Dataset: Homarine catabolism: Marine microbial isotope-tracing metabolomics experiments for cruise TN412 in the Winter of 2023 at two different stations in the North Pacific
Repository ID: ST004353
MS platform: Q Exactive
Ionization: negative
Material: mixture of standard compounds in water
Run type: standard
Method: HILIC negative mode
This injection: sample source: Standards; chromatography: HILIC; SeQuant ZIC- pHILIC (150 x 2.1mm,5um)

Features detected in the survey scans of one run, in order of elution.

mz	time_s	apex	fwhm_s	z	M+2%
92.049	1187	1.2e5	122	-	-
166.944	1187	5.2e4	21	-	-
272.942	1187	3.9e4	9	-	-
214.938	1188	4.4e4	6	-	-
175.950	1189	3.7e4	5	-	-
212.963	1189	3.6e4	12	-	-
196.935	1189	3.9e4	6	-	-
212.017	1191	5.9e4	164	-	-
234.957	1191	5.0e4	7	-	-
80.011	1191	4.7e4	30	-	-
196.928	1191	4.3e4	29	-	-
284.268	1192	4.2e4	11	-	-
99.925	1193	5.2e4	9	-	-
246.914	1194	2.9e4	14	-	-
171.067	1195	4.3e4	10	-	-
114.935	1195	2.9e4	7	-	-
61.010	1197	4.1e4	7	-	-
157.051	1197	3.5e4	7	-	-
61.036	1198	8.1e4	19	-	-
190.942	1198	4.7e4	35	-	-
226.902	1198	3.6e4	9	-	-
272.942	1200	4.7e4	21	-	-
74.024	1201	6.4e4	29	-	-
211.279	1201	3.2e4	9	-	-
214.081	1203	1.5e5	14	-	-
107.024	1203	5.4e4	7	-	-
228.928	1204	5.2e4	10	-	-
170.027	1204	2.9e4	7	-	-
134.985	1205	1.4e5	67	-	-
196.940	1205	5.1e4	8	-	-
157.086	1205	4.0e4	24	-	-
214.951	1205	3.8e4	11	-	-
95.979	1205	3.6e4	7	-	-
114.935	1205	3.5e4	6	-	-
199.170	1206	5.8e4	77	-	-
157.011	1206	5.3e4	37	-	-
234.945	1206	3.8e4	9	-	-
151.039	1207	4.0e4	11	-	-
102.027	1208	3.9e4	19	-	-
80.011	1208	3.3e4	6	-	-
141.001	1209	1.1e5	80	-	-
61.027	1209	9.0e4	26	-	-
294.925	1209	3.3e4	6	-	-
99.925	1210	3.8e4	10	-	-
249.970	1211	4.2e4	17	-	-
61.002	1212	1.4e5	7	-	-
169.098	1212	5.0e4	82	-	-
284.268	1212	4.8e4	47	-	-
90.009	1213	7.2e4	6	-	-
130.040	1213	6.4e4	7	-	-
175.950	1213	4.7e4	15	-	-
134.035	1214	1.0e5	21	-	-
131.035	1214	6.8e4	12	-	-
149.046	1214	3.6e4	8	-	-
61.004	1215	6.0e4	8	-	-
133.051	1215	5.3e4	8	-	-
294.912	1218	3.4e4	8	-	-
148.112	1218	5.7e4	48	-	-
207.925	1218	5.6e4	18	-	-
145.051	1219	2.0e5	4	-	-
68.013	1219	1.9e5	7	-	-
136.051	1219	1.9e5	4	-	-
122.035	1219	1.7e5	4	-	-
92.024	1219	1.6e5	7	-	-
82.029	1219	1.3e5	6	-	-
148.051	1219	1.3e5	17	-	-
163.062	1219	1.3e5	17	-	-
95.024	1219	9.1e4	29	-	-
123.055	1219	7.7e4	15	-	-
118.040	1219	7.6e4	17	-	-
130.040	1219	7.6e4	10	-	-
157.051	1219	6.6e4	13	-	-
124.051	1219	6.6e4	23	-	-
121.051	1219	6.3e4	13	-	-
150.067	1219	6.3e4	17	-	-
138.066	1219	5.4e4	9	-	-
111.019	1219	4.5e4	10	-	-
280.861	1219	4.2e4	10	-	-
137.035	1219	4.2e4	11	-	-
196.941	1219	3.8e4	8	-	-
141.001	1220	8.7e4	7	-	-
101.060	1221	1.7e5	85	-	-
234.945	1221	4.1e4	23	-	-
268.933	1221	4.1e4	22	-	-
151.039	1221	2.8e4	11	-	-
157.086	1221	2.5e4	10	-	-
214.080	1222	1.7e5	65	-	-
216.924	1222	8.2e4	7	-	-
107.024	1222	7.9e4	22	-	-
74.024	1222	4.4e4	16	-	-
171.067	1222	4.2e4	7	-	-
175.950	1224	4.5e4	13	-	-
354.904	1224	4.5e4	5	-	-
105.935	1224	2.8e4	5	-	-
109.941	1225	9.9e4	33	-	-
61.004	1225	6.6e4	7	-	-
95.979	1225	5.4e4	38	-	-
211.279	1225	4.6e4	11	-	-
178.975	1225	3.8e4	13	-	-
112.998	1226	4.8e4	13	-	-
228.927	1226	4.0e4	8	-	-
165.040	1227	2.5e4	9	-	-
61.027	1228	9.0e4	38	-	-
288.907	1230	4.2e4	11	-	-
200.911	1230	3.9e4	7	-	-
177.935	1230	3.7e4	13	-	-
65.997	1231	4.8e4	7	-	-
226.899	1231	3.2e4	17	-	-
91.039	1231	2.9e4	7	-	-
99.008	1232	3.3e4	7	-	-
114.019	1232	3.3e4	10	-	-
314.886	1232	2.7e4	13	-	-
171.067	1232	4.5e4	6	-	-
97.040	1232	4.3e4	7	-	-
99.925	1232	3.3e4	18	-	-
151.039	1232	3.1e4	14	-	-
352.896	1233	4.2e4	16	-	-
252.955	1235	3.6e4	14	-	-
123.937	1235	3.1e4	17	-	-
222.915	1236	4.5e4	9	-	-
294.937	1236	4.4e4	22	-	-
102.027	1236	4.4e4	6	-	-
134.972	1236	2.4e4	8	-	-
136.948	1237	6.1e4	47	-	-
190.942	1237	6.0e4	26	-	-
148.112	1237	4.1e4	19	-	-
196.928	1238	5.2e4	27	-	-
211.278	1238	3.6e4	4	-	-
157.011	1239	4.9e4	22	-	-
117.091	1239	4.5e4	33	-	-
112.998	1239	3.8e4	9	-	-
99.044	1241	3.2e4	10	-	-
140.965	1242	2.6e4	10	-	-
272.942	1244	4.1e4	18	-	-
220.944	1244	2.9e4	7	-	-
61.027	1245	6.7e4	8	-	-
102.027	1245	3.9e4	18	-	-
234.945	1245	3.6e4	10	-	-
61.004	1246	7.0e4	14	-	-
65.997	1246	5.6e4	8	-	-
175.950	1247	5.3e4	13	-	-
288.908	1247	4.2e4	7	-	-
150.066	1247	3.7e4	8	-	-
98.024	1248	9.5e4	25	-	-
82.040	1248	5.3e4	31	-	-
228.927	1248	5.0e4	8	-	-
159.067	1248	3.6e4	11	-	-
207.925	1249	4.8e4	12	-	-
214.938	1249	3.8e4	7	-	-
117.928	1249	3.5e4	16	-	-
76.981	1250	5.1e4	133	-	-
173.969	1250	2.9e4	7	-	-
61.027	1251	9.4e4	12	-	-
178.975	1251	4.3e4	9	-	-
214.951	1251	3.8e4	7	-	-
96.996	1252	5.9e4	65	-	-
61.027	1254	8.8e4	8	-	-
196.928	1254	6.3e4	10	-	-
102.055	1254	5.9e4	81	-	-
80.011	1254	3.1e4	14	-	-
122.967	1255	5.3e4	34	-	-
246.915	1255	4.3e4	21	-	-
292.917	1256	9.1e4	45	-	-
131.035	1257	7.7e4	18	-	-
118.040	1257	6.1e4	10	-	-
138.940	1257	4.9e4	17	-	-
114.935	1257	4.3e4	29	-	-
80.916	1257	3.1e4	13	-	-
256.236	1258	9.9e4	23	-	-
141.000	1259	1.1e5	8	-	-
157.086	1260	3.7e4	7	-	-
68.013	1261	1.6e5	17	-	-
82.029	1261	1.0e5	13	-	-
81.045	1261	7.1e4	7	-	-
107.043	1261	4.6e4	16	-	-
211.279	1261	4.2e4	22	-	-
97.040	1261	4.0e4	8	-	-
114.019	1261	3.9e4	8	-	-
99.019	1261	3.9e4	12	-	-
288.907	1261	3.8e4	4	-	-
92.024	1262	1.3e5	8	-	-
136.051	1262	9.0e4	6	-	-
122.035	1262	8.5e4	27	-	-
95.024	1262	8.4e4	23	-	-
121.051	1262	6.8e4	8	-	-
107.024	1262	6.6e4	12	-	-
110.035	1262	6.4e4	25	-	-
65.997	1262	5.8e4	10	-	-
123.055	1262	5.1e4	20	-	-
171.067	1262	4.7e4	16	-	-
121.040	1262	4.2e4	22	-	-
214.951	1262	4.2e4	7	-	-
226.898	1262	3.3e4	30	-	-
177.935	1263	5.1e4	16	-	-
157.011	1263	4.9e4	25	-	-
208.953	1263	3.1e4	9	-	-
86.024	1263	7.9e4	22	-	-
111.055	1263	6.0e4	12	-	-
159.067	1263	4.5e4	9	-	-
268.933	1263	4.0e4	23	-	-
